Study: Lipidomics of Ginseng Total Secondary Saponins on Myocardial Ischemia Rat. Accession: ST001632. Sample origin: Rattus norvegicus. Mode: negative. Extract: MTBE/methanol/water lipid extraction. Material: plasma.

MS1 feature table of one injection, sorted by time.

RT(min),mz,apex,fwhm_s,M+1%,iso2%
9.83,747.362,3.3e3,4,-,-
9.91,950.677,3.2e3,22,-,-
9.91,774.398,2.4e3,5,-,-
9.91,588.332,1.8e3,15,-,-
9.91,601.348,8.4e2,7,-,-
9.92,463.290,3.4e3,7,-,-
9.92,477.305,3.2e3,4,-,-
9.98,758.403,5.0e3,3,-,-
9.98,611.364,1.5e3,16,-,-
10.00,748.374,9.3e3,5,-,-
10.00,727.302,4.4e3,5,-,-
10.00,740.331,1.4e3,17,-,-
10.02,613.384,3.9e3,8,-,-
10.03,664.381,1.0e4,5,28,-
10.07,706.392,9.3e3,7,-,-
10.11,638.388,9.4e2,8,-,-
10.12,690.396,3.5e3,4,-,-
10.16,568.354,1.7e3,22,-,-
10.16,746.348,1.6e3,5,-,-
10.18,792.408,7.0e3,5,-,-
10.18,939.644,2.5e3,8,-,-
10.18,966.663,2.5e3,7,-,-
10.20,827.563,9.2e3,7,-,-
10.20,511.474,8.3e3,4,-,-
10.20,828.555,5.3e3,7,-,-
10.20,600.390,3.4e3,9,-,-
10.20,479.025,2.2e3,11,-,-
10.22,533.293,1.4e4,8,33,-
10.22,601.280,4.7e3,5,-,-
10.22,550.282,3.8e3,5,-,-
10.22,669.267,3.4e3,4,-,-
10.22,774.397,2.4e3,7,-,-
10.22,496.974,1.9e3,15,-,-
10.23,931.618,4.7e3,4,-,-
10.25,611.364,1.7e3,7,-,-
10.29,826.390,6.1e3,4,-,-
10.29,749.377,5.2e3,4,-,-
10.29,748.374,5.2e3,5,-,-
10.29,712.397,4.5e3,4,48,-
10.31,730.408,3.6e3,10,-,-
